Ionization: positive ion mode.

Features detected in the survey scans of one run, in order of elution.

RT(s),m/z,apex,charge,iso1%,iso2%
166,326.169,8.6e3,-,-,-
166,522.782,7.8e3,2,47,-
166,272.933,7.3e3,-,-,-
166,413.684,6.7e3,2,35,-
166,526.470,4.6e3,-,-,-
166,360.236,3.8e3,-,-,-
167,511.295,1.4e4,2,51,-
167,507.935,1.3e4,3,83,-
167,536.794,9.8e3,2,49,-
167,381.205,9.8e3,2,34,-
167,582.323,9.2e3,-,-,-
167,815.423,8.7e3,1,61,-
167,837.404,8.2e3,1,46,-
167,425.712,7.9e3,2,51,-
167,536.536,7.2e3,2,71,-
167,381.454,7.1e3,-,-,-
167,582.925,6.6e3,-,-,-
167,727.655,5.0e3,2,127,-
167,510.301,4.8e3,-,-,-
167,201.123,4.4e3,-,-,-
167,593.327,1.8e4,1,28,-
167,582.524,1.3e4,-,-,-
167,446.259,1.1e4,1,26,-
167,453.234,1.1e4,3,81,-
167,408.213,9.6e3,2,56,-
167,544.626,9.1e3,3,88,-
167,375.658,8.2e3,-,-,-
167,727.908,7.2e3,-,-,-
167,679.346,7.2e3,2,76,-
167,397.933,6.9e3,-,-,-
167,712.355,5.2e3,1,45,-
167,388.222,5.0e3,2,50,-
167,831.387,5.0e3,-,-,-
167,359.656,4.7e3,-,-,-
167,427.191,4.4e3,2,52,-
167,409.213,3.9e3,-,-,-
167,728.398,3.7e3,-,-,-
167,788.421,3.7e3,-,-,-
167,248.223,1.4e4,-,-,-
167,626.303,6.6e3,-,-,-
167,682.858,5.4e3,2,72,-
167,632.787,5.3e3,-,-,-
167,626.049,5.0e3,2,104,-
167,441.787,3.6e3,2,53,-
167,452.459,3.6e3,-,-,-
167,465.881,3.5e3,3,79,-
167,590.292,1.9e4,3,84,-
167,455.574,1.3e4,3,69,-
167,657.834,9.7e3,2,65,-
167,706.393,7.7e3,-,-,-
167,674.874,4.5e3,2,75,-
167,375.224,4.0e3,-,-,-
167,882.563,3.8e3,1,55,-
168,420.763,7.6e3,2,48,-
168,372.676,6.3e3,-,-,-
168,540.545,4.0e3,-,-,-
168,597.557,3.5e3,-,-,-
168,512.274,1.2e4,2,57,-
168,447.749,9.6e3,-,-,-
168,539.233,8.2e3,2,50,-
168,597.305,5.9e3,-,-,-
168,590.032,5.5e3,-,-,-
168,341.845,5.3e3,3,90,-
168,400.880,5.2e3,3,78,-
168,562.306,5.0e3,3,76,-
168,359.823,4.6e3,3,64,-
168,653.865,4.4e3,-,-,-
168,341.502,4.0e3,-,-,-
168,473.218,4.0e3,3,43,-
168,472.890,3.9e3,-,-,-
168,447.599,1.2e4,3,62,-
168,531.251,9.8e3,2,48,-
168,609.818,9.6e3,-,-,-
168,250.605,9.1e3,-,-,-
168,689.853,8.8e3,2,80,-
168,448.258,7.5e3,-,-,-
168,406.880,6.6e3,3,74,-
168,551.780,6.4e3,2,67,-
168,589.782,6.2e3,-,-,-
168,670.892,5.0e3,1,37,-
168,423.236,4.5e3,-,-,-
168,419.529,4.0e3,3,62,-
168,472.774,4.0e3,-,-,-
168,422.734,3.8e3,-,-,-
168,460.243,3.7e3,-,-,-
168,871.228,3.5e3,-,-,-
169,680.830,2.2e4,-,-,-
169,590.960,1.2e4,1,18,-
169,530.756,8.7e3,-,-,-
169,371.161,6.6e3,2,39,-
169,682.003,4.8e3,3,103,-
169,699.301,3.7e3,-,-,-
169,406.678,9.7e3,-,-,-
169,681.332,8.6e3,1,58,-
169,466.540,8.6e3,3,78,-
169,774.395,7.9e3,-,-,-
169,438.253,7.8e3,3,74,-
169,703.360,6.1e3,1,41,-
169,593.312,5.4e3,2,53,-
169,405.191,5.1e3,-,-,-
